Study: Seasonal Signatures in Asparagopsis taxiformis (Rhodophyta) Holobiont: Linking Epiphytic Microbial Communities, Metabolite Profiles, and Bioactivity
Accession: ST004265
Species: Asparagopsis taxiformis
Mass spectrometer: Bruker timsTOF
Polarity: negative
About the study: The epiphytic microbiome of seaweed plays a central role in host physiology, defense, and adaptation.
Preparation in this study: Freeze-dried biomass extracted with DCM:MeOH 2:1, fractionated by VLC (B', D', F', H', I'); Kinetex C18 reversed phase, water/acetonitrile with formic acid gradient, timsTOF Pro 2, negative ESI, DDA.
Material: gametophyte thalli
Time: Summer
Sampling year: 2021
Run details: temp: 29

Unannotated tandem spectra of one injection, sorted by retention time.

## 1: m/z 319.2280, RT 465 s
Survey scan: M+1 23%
123.083 / 20; 319.228 / 999

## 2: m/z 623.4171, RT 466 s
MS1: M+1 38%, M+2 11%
113.022 / 54; 119.036 / 250; 126.903 / 43; 161.044 / 44; 179.055 / 261; 443.258 / 40; 443.352 / 999; 444.354 / 275

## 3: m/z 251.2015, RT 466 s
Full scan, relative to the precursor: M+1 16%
251.202 / 999

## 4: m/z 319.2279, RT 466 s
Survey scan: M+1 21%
319.228 / 999

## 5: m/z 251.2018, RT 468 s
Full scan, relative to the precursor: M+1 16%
137.591 / 237; 251.201 / 999

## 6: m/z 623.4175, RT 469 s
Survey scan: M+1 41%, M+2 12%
119.033 / 472; 126.906 / 270; 179.056 / 311; 443.353 / 999; 444.357 / 518; 445.360 / 213; 451.823 / 81

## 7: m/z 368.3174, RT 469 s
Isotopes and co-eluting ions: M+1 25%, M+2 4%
130.088 / 999; 254.249 / 109; 283.285 / 83; 299.203 / 100; 307.301 / 260; 324.328 / 213; 351.277 / 120; 351.292 / 124; 368.320 / 707

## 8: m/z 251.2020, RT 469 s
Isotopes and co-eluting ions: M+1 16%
251.202 / 999

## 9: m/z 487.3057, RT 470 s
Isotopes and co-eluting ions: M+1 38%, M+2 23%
157.051 / 999; 175.062 / 573; 315.246 / 246; 329.248 / 595

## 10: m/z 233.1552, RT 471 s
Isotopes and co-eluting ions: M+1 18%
233.155 / 999

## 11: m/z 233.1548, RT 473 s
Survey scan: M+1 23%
233.154 / 999

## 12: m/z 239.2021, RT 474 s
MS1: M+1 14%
221.068 / 999

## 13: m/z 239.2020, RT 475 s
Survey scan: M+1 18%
221.069 / 999; 239.202 / 916

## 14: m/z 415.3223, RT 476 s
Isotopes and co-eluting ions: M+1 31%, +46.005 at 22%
415.322 / 999

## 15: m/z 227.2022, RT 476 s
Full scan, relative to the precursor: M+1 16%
227.202 / 999

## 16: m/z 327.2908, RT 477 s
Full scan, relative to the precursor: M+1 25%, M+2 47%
313.259 / 999; 327.291 / 999

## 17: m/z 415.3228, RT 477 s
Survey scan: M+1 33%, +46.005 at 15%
415.320 / 999

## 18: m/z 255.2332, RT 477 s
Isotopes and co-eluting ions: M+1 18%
255.231 / 999

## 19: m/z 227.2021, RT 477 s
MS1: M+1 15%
227.204 / 999

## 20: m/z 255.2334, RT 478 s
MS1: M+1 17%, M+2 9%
255.233 / 999

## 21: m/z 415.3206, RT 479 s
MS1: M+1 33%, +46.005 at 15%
255.228 / 241; 341.194 / 225; 415.324 / 999

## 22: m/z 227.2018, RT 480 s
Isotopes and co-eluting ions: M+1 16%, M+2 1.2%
164.172 / 8; 227.202 / 999

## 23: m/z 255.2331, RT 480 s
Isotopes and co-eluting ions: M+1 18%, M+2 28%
255.233 / 999

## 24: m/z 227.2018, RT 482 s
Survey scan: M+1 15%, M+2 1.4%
209.192 / 15; 227.202 / 999

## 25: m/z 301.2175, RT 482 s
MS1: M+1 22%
121.103 / 306; 135.119 / 252; 147.123 / 188; 149.132 / 360; 159.119 / 226; 163.152 / 274; 181.126 / 183; 215.181 / 183; 223.170 / 177; 229.195 / 360; 255.233 / 634; 256.232 / 285; 257.223 / 698; 283.208 / 177; 301.219 / 999

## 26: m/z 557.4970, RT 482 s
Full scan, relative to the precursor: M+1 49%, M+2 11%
227.202 / 999; 228.205 / 177

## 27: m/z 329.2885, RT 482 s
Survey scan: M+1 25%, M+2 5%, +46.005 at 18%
313.256 / 195; 329.288 / 999

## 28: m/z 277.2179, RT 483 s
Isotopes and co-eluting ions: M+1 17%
231.213 / 227; 277.217 / 999

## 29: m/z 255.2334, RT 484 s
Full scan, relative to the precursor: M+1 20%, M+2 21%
255.234 / 999

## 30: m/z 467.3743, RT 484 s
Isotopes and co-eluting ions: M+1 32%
210.128 / 122; 227.199 / 148; 228.203 / 180; 239.081 / 213; 389.257 / 690; 390.261 / 210; 407.266 / 664; 408.264 / 354; 423.383 / 493; 424.389 / 155; 467.370 / 999

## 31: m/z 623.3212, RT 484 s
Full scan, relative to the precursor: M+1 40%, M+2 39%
126.906 / 999; 179.054 / 487; 255.226 / 500

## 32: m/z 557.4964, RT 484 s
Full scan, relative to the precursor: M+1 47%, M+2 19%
227.202 / 999; 228.206 / 170

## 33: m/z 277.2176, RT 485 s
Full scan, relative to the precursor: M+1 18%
277.218 / 999

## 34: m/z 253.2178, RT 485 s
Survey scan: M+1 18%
253.215 / 999

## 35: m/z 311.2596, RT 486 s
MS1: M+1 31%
311.261 / 999

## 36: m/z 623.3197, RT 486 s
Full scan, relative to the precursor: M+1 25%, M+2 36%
326.206 / 530; 443.352 / 999

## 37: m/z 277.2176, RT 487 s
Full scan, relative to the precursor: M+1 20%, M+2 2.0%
205.195 / 57; 277.218 / 999

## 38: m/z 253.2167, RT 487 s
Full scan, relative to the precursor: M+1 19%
206.155 / 999

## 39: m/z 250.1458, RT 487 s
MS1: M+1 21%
250.144 / 999

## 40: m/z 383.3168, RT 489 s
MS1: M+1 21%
321.317 / 488; 322.320 / 236; 365.165 / 713; 365.303 / 769; 383.313 / 999

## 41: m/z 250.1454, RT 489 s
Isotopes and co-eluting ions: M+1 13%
250.144 / 999

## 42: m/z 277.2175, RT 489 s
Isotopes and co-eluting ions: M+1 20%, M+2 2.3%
277.218 / 999

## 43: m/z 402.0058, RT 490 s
312.565 / 999

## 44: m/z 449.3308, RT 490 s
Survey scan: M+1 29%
449.332 / 999

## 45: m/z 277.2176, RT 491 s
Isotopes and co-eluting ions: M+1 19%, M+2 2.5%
277.219 / 999

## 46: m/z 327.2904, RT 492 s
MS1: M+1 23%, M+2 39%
281.282 / 33; 327.291 / 999

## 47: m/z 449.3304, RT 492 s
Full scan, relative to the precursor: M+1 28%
449.332 / 999

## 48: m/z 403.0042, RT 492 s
403.246 / 999

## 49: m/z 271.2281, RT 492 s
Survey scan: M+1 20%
223.210 / 93; 225.222 / 999; 226.229 / 136

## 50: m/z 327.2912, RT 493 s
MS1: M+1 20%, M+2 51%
228.206 / 62; 327.291 / 999

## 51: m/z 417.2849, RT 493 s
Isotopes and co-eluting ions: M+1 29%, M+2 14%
291.189 / 999

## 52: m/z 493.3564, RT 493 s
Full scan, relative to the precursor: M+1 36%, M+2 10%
255.231 / 431; 493.354 / 999

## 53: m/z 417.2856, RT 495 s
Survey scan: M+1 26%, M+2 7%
254.220 / 999; 283.262 / 999

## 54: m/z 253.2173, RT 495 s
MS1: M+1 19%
203.056 / 62; 253.218 / 999

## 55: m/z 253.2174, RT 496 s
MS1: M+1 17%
253.218 / 999

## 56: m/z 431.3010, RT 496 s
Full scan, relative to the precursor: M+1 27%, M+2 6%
273.945 / 999

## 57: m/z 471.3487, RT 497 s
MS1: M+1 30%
126.905 / 101; 471.348 / 999

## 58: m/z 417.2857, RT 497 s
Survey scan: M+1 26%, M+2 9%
253.221 / 893; 254.223 / 999

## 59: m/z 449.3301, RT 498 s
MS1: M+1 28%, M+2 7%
449.331 / 999

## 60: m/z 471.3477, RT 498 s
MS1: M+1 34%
409.253 / 67; 471.349 / 999

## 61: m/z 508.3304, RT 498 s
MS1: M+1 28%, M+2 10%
126.906 / 104; 253.218 / 999; 254.221 / 111

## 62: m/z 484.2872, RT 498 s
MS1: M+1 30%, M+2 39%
180.987 / 874; 330.245 / 999

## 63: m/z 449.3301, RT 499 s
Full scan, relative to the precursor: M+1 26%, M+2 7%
173.048 / 21; 449.331 / 999
